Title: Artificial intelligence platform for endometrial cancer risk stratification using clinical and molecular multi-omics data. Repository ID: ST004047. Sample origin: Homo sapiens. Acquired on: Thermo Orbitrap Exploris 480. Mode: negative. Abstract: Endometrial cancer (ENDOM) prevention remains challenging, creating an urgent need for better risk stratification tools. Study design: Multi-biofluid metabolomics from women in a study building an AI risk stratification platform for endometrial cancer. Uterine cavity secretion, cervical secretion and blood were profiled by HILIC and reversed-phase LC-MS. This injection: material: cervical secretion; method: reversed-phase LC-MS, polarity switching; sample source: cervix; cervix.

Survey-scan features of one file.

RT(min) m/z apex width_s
0.57 236.992 3.9e6 3
0.58 201.025 2.4e7 7
0.63 709.020 3.4e6 4
0.64 797.041 2.1e7 4
0.64 879.043 1.3e7 4
0.64 447.034 1.2e7 5
0.64 961.046 8.8e6 4
0.64 895.017 8.1e6 4
0.64 283.028 7.7e6 6
0.64 365.031 7.4e6 5
0.64 977.020 6.8e6 3
0.64 463.011 6.5e6 5
0.64 1043.049 5.1e6 3
0.64 381.009 4.1e6 5
0.64 627.017 3.9e6 4
0.64 545.014 3.6e6 5
0.64 1125.053 2.9e6 3
0.65 141.017 2.2e8 6
0.65 387.026 1.2e8 5
0.65 469.029 8.4e7 4
0.65 305.023 8.2e7 5
0.65 551.032 7.5e7 4
0.65 633.035 6.0e7 4
0.65 715.038 4.9e7 4
0.65 223.020 2.9e7 5
0.65 649.009 2.2e7 4
0.65 567.006 2.0e7 4
0.65 731.012 2.0e7 4
0.65 485.003 1.4e7 4
0.65 813.014 1.2e7 4
0.65 403.000 1.2e7 4
0.65 1059.023 4.1e6 3
0.65 746.986 3.8e6 3
0.65 664.983 3.8e6 3
0.65 320.997 3.6e6 5
0.65 227.101 3.6e6 5
0.65 828.989 3.0e6 3
0.66 690.993 8.3e6 2
0.66 772.996 4.4e6 3
0.66 706.967 4.2e6 2
0.66 855.000 3.3e6 3
0.67 362.981 3.3e7 3
0.67 444.985 2.1e7 3
0.67 280.978 2.0e7 4
0.67 526.988 1.3e7 3
0.67 608.991 9.6e6 3
0.67 446.981 6.5e6 4
0.67 584.946 5.8e6 2
0.67 460.958 4.9e6 2
0.67 542.961 4.8e6 3
0.67 504.940 4.3e6 3
0.67 624.964 4.1e6 3
0.67 378.955 4.0e6 3
0.67 666.949 3.5e6 3
0.67 610.988 3.2e6 4
0.67 600.920 2.9e6 2
0.68 118.969 1.7e7 3
0.68 338.937 1.4e7 3
0.68 340.934 9.9e6 3
0.68 420.940 9.7e6 3
0.68 256.934 7.4e6 3
0.68 314.893 7.2e6 2
0.68 316.890 6.6e6 3
0.68 502.943 6.1e6 3
0.68 422.937 6.0e6 3
0.68 258.931 5.1e6 3
0.68 198.975 4.9e6 5
0.68 398.893 3.7e6 2
0.68 396.896 3.7e6 2
0.68 292.845 3.5e6 3
0.68 232.890 3.4e6 3
0.68 234.887 3.1e6 3
0.68 518.917 3.0e6 3
0.70 206.010 1.2e7 3
0.70 227.065 3.3e6 3
0.70 452.020 3.1e6 2
0.70 104.035 3.0e6 3
0.71 124.007 1.2e8 4
0.71 181.966 2.4e7 4
0.71 271.004 6.8e6 3
0.71 96.922 6.3e6 4
0.71 79.957 6.2e6 4
0.71 88.040 6.0e6 4
0.71 203.020 4.3e6 3
0.71 168.028 4.0e6 5
0.71 181.072 4.0e6 2
0.71 118.051 3.7e6 3
0.72 215.033 2.8e7 4
0.72 145.062 1.3e7 4
0.73 377.085 1.1e8 4
0.73 146.046 2.2e7 7
0.73 245.043 4.5e6 4
0.73 225.986 4.4e6 5
0.73 357.839 4.3e6 5
0.73 355.842 3.6e6 5
0.74 256.059 7.0e6 4
0.74 165.040 4.3e6 6
0.75 92.928 7.4e7 9
0.75 539.138 6.0e7 4
0.75 94.925 4.8e7 9
0.75 135.030 2.2e7 5
0.75 268.801 1.9e7 7
0.75 270.798 1.2e7 7
0.75 266.804 1.1e7 7
0.75 96.922 8.8e6 6
0.75 105.019 5.3e6 5
0.75 134.895 4.8e6 6
0.75 132.030 4.8e6 7
0.75 210.842 4.3e6 7
0.75 597.097 4.1e6 4
0.75 272.795 3.9e6 7
0.75 195.051 3.2e6 7
0.75 208.845 3.1e6 7
0.75 286.772 3.0e6 7
0.76 701.191 1.8e7 4
0.76 164.836 1.2e7 7
0.76 179.056 5.2e6 8
0.76 308.099 4.5e6 6
0.76 284.775 4.1e6 7
0.76 199.038 2.9e6 3
0.76 150.887 2.9e6 7
0.77 152.002 1.4e7 5
0.77 300.039 8.3e6 6
0.77 326.759 2.9e6 6
0.78 160.842 3.5e7 7
0.78 863.243 3.4e6 4
0.79 133.014 1.0e7 15
0.79 126.905 6.5e6 3
0.79 87.009 4.4e6 3
0.81 183.016 4.9e6 3
0.81 96.970 2.9e6 7
0.82 128.035 1.0e7 2
0.83 279.039 6.7e6 3
0.83 267.073 6.7e6 5
0.83 87.009 6.4e6 3
0.83 213.889 5.1e6 3
0.83 540.054 4.9e6 3
0.83 148.980 4.5e6 3
0.83 243.062 4.1e6 3
0.83 346.056 3.8e6 4
0.83 125.873 3.5e6 4
0.83 215.886 3.1e6 3
0.83 124.015 3.1e6 3
0.83 189.040 3.0e6 3
0.84 167.021 1.7e8 3
0.84 197.808 9.8e7 16
0.84 195.811 7.5e7 17
0.84 151.026 1.5e7 3
0.84 201.038 1.4e7 3
0.84 201.802 1.0e7 16
0.84 611.143 5.4e6 3
0.84 323.028 5.3e6 3
0.84 224.980 5.3e6 3
0.84 130.087 5.1e6 3
0.84 166.018 4.4e6 3
0.84 335.049 4.1e6 3
0.84 147.030 3.5e6 4
0.84 111.020 3.2e6 5
0.85 89.024 9.6e8 4
0.85 855.849 4.9e6 5
0.85 193.815 4.1e6 18
0.86 117.019 1.4e7 3
0.86 73.029 3.2e6 3
0.88 94.925 2.7e7 10
0.88 78.959 5.2e6 11
0.89 92.928 3.8e7 10
0.89 96.922 4.6e6 7
0.89 103.040 4.1e6 5
0.89 191.020 3.2e6 39
0.91 90.028 8.7e6 6
0.92 103.040 1.3e7 3
0.92 78.959 5.3e6 13
0.92 132.030 3.0e6 5
0.93 96.970 6.7e6 7
0.93 259.022 2.9e6 19
0.96 126.905 3.4e6 8
0.97 89.024 2.9e8 11
1.07 89.024 1.3e8 7
1.08 257.819 6.3e6 5
1.08 255.822 6.2e6 5
1.08 94.925 4.1e6 6
1.13 247.013 2.9e6 17
1.14 201.038 3.2e6 13
1.21 167.021 2.1e7 9
1.21 130.087 7.7e6 13
1.25 112.985 8.9e7 8
1.25 248.960 2.6e7 9
1.25 152.978 3.7e6 9
1.25 180.067 3.0e6 9
1.29 305.069 1.0e7 7
1.29 611.144 6.4e6 7
1.32 135.031 3.5e6 9
1.33 343.995 2.5e7 47
1.34 164.072 4.7e6 13
1.42 117.019 5.8e6 11
1.47 151.026 6.6e6 7
1.50 201.025 5.9e6 275
1.50 103.040 5.3e6 14
1.50 346.056 4.3e6 6
1.53 243.062 3.0e6 5
1.61 267.073 1.3e7 3
1.61 540.054 1.1e7 3
1.63 96.960 1.3e7 7
1.64 282.084 3.2e6 4
1.72 164.072 2.3e7 5
1.72 246.075 5.1e6 5
1.91 89.024 5.4e6 25
1.92 96.960 2.0e7 37
2.30 89.024 4.5e6 7
2.40 89.024 4.6e6 9
2.46 217.003 2.2e7 248
2.57 141.017 1.7e7 147
2.72 117.056 3.2e6 12
2.82 116.928 3.1e6 17
2.89 89.024 4.2e6 7
3.01 89.024 4.1e6 7
3.01 116.928 3.2e6 7
3.13 89.024 4.0e6 7
3.21 232.975 8.9e6 178
3.22 89.024 4.7e6 6
3.28 96.960 7.1e6 9
3.28 134.047 4.9e6 6
3.34 89.024 4.7e6 9
3.42 89.024 4.7e6 8
3.46 203.083 1.1e7 5
3.52 96.960 7.9e6 8
3.52 116.928 4.0e6 31
3.55 89.024 4.5e6 20
3.59 96.960 7.5e6 20
3.60 181.051 3.8e6 5
3.85 116.929 4.3e6 20
3.90 129.056 1.1e7 7
3.90 89.024 4.0e6 5
4.02 89.024 4.1e6 8
4.04 172.098 1.0e7 4
4.08 165.019 3.1e6 5
4.09 116.928 4.9e6 15
4.10 89.024 3.9e6 5
4.14 96.960 5.4e6 15
4.19 89.024 3.8e6 3
4.22 241.119 8.4e6 4
4.23 89.024 3.6e6 5
4.25 172.991 1.0e7 6
4.34 89.024 4.0e6 4
4.40 116.928 5.2e6 26
4.40 96.960 4.6e6 8
4.41 573.289 3.2e6 4
4.42 131.071 1.1e7 5
4.42 89.024 3.9e6 8
4.47 268.007 3.1e6 4
4.48 209.045 3.0e6 4
4.51 121.029 5.1e6 4
4.51 96.960 4.5e6 3
4.60 165.056 1.2e7 5
4.60 89.024 3.9e6 4
4.61 96.960 4.2e6 20
4.61 151.040 3.0e6 4
4.63 186.113 4.1e7 3
4.63 208.095 3.0e6 3
4.65 202.108 3.2e6 5
4.66 116.928 5.4e6 20
4.69 170.028 4.4e6 3
4.73 135.045 5.7e6 3
4.85 89.024 3.7e6 6
4.89 204.067 4.9e6 4
4.90 173.082 4.7e6 4
4.93 116.928 5.4e6 4
4.96 146.966 3.2e6 51
5.00 116.928 5.5e6 9
5.05 100.934 3.7e6 7
5.05 89.024 3.5e6 12
5.05 115.921 2.9e6 61
5.08 566.191 8.4e6 5
5.08 503.196 7.3e6 4
5.08 539.172 5.1e6 5
5.09 255.087 4.1e6 3
5.10 100.934 3.9e6 4
5.13 116.928 5.7e6 3
5.17 200.129 4.5e6 3
5.17 121.029 3.3e6 5
5.19 116.928 5.5e6 15
5.19 96.960 3.5e6 4
5.19 115.921 3.2e6 3
5.20 237.077 2.2e7 3
5.21 89.024 3.7e6 10
5.22 187.007 1.1e7 5
5.25 115.921 2.9e6 3
5.34 89.024 3.9e6 9
5.35 100.934 4.9e6 15
5.35 115.921 3.1e6 20
5.35 96.960 3.0e6 11
5.36 121.029 1.0e8 7
5.36 203.032 1.0e7 11
5.36 265.048 5.9e6 8
5.36 206.007 4.6e6 12
5.38 100.934 5.0e6 10
5.41 122.033 6.6e6 5
5.41 89.024 3.9e6 9
5.43 116.928 5.3e6 11
5.43 146.966 4.4e6 24
5.44 187.097 2.7e7 3
5.44 209.079 5.5e6 3
5.51 568.408 3.8e6 4
5.52 138.020 3.8e6 3
5.57 146.966 4.8e6 5
5.63 171.103 9.3e6 5
5.84 116.928 4.6e6 21
5.85 435.202 5.2e7 3
5.85 227.108 5.1e6 3
5.85 301.144 3.5e6 3
5.87 146.966 6.9e6 9
5.88 89.024 3.7e6 9
5.89 201.113 4.0e6 3
5.99 116.928 4.2e6 3
5.99 115.076 3.2e6 4
6.00 228.160 4.4e6 4
6.05 115.076 5.3e6 3
6.05 116.928 4.4e6 3
6.05 115.921 3.1e6 3
6.09 115.076 1.9e7 3
6.11 146.966 6.7e6 11
6.11 100.934 5.9e6 36
6.11 116.928 4.1e6 4
6.11 89.024 3.5e6 11
6.13 227.108 1.7e7 4
6.13 301.144 1.5e7 4
6.14 291.160 2.9e6 4
6.15 121.029 4.4e6 38
6.20 146.966 6.9e6 7
6.21 89.024 3.1e6 20
6.21 419.258 3.1e6 4
6.34 115.076 2.9e6 4
6.36 242.176 7.6e7 3
6.36 149.061 1.7e7 4
6.36 264.158 7.0e6 4
6.36 231.064 3.4e6 4
6.37 100.934 7.8e6 21
6.37 115.921 3.7e6 27
6.38 116.928 4.5e6 20
6.42 227.108 1.0e7 4
6.43 146.966 7.4e6 13
6.49 236.096 7.0e6 5
6.49 89.024 3.1e6 15
6.53 329.233 3.9e6 5
6.56 453.168 4.1e6 7
6.57 275.165 3.1e6 4
6.58 335.223 4.1e6 7
6.59 115.921 4.2e6 17
6.60 448.307 4.2e6 4
6.61 239.092 1.4e7 4
6.61 195.103 3.7e6 4
6.63 100.934 8.4e6 17
6.63 116.928 4.4e6 13
6.63 83.025 2.9e6 7
6.64 146.966 8.2e6 13
6.64 209.155 3.2e6 3
6.67 129.092 7.3e6 3
6.69 146.966 8.2e6 5
6.70 83.025 3.9e6 5
6.72 422.327 3.7e7 5
6.72 209.095 3.1e6 5
6.73 89.024 3.5e6 4
6.73 193.087 2.9e6 4
6.75 367.158 1.2e7 5
6.76 83.025 3.6e6 3
6.78 374.245 1.1e8 4
6.78 141.017 2.0e7 173
6.78 434.266 3.5e6 4
6.79 115.921 5.6e6 13
6.79 116.928 5.6e6 11
6.79 83.025 3.9e6 11
6.79 121.029 3.6e6 29
6.80 223.028 6.0e7 3
6.80 239.060 2.4e7 3
6.80 283.134 8.6e6 3
6.80 224.027 8.1e6 3
6.80 225.025 5.9e6 3
6.80 251.114 4.7e6 3
6.80 240.058 3.1e6 3
6.85 252.073 3.2e6 4
6.91 146.966 9.8e6 11
6.91 319.110 3.1e6 7
6.96 333.207 5.8e6 4
6.98 211.134 1.9e7 4
6.98 167.144 4.1e6 3
6.99 270.207 3.8e6 3
7.00 143.108 7.3e6 4
7.00 391.285 6.6e6 3
7.06 525.249 4.9e6 4
7.07 116.928 4.5e6 11
7.09 369.174 4.9e6 5
7.11 473.218 1.3e7 4
7.11 100.934 1.1e7 9
7.11 146.966 1.1e7 11
7.11 115.921 5.9e6 9
7.11 391.285 3.9e6 4
7.12 143.108 1.5e7 2
7.12 277.181 4.1e6 4
7.14 293.176 3.5e7 4
7.14 236.105 8.6e6 4
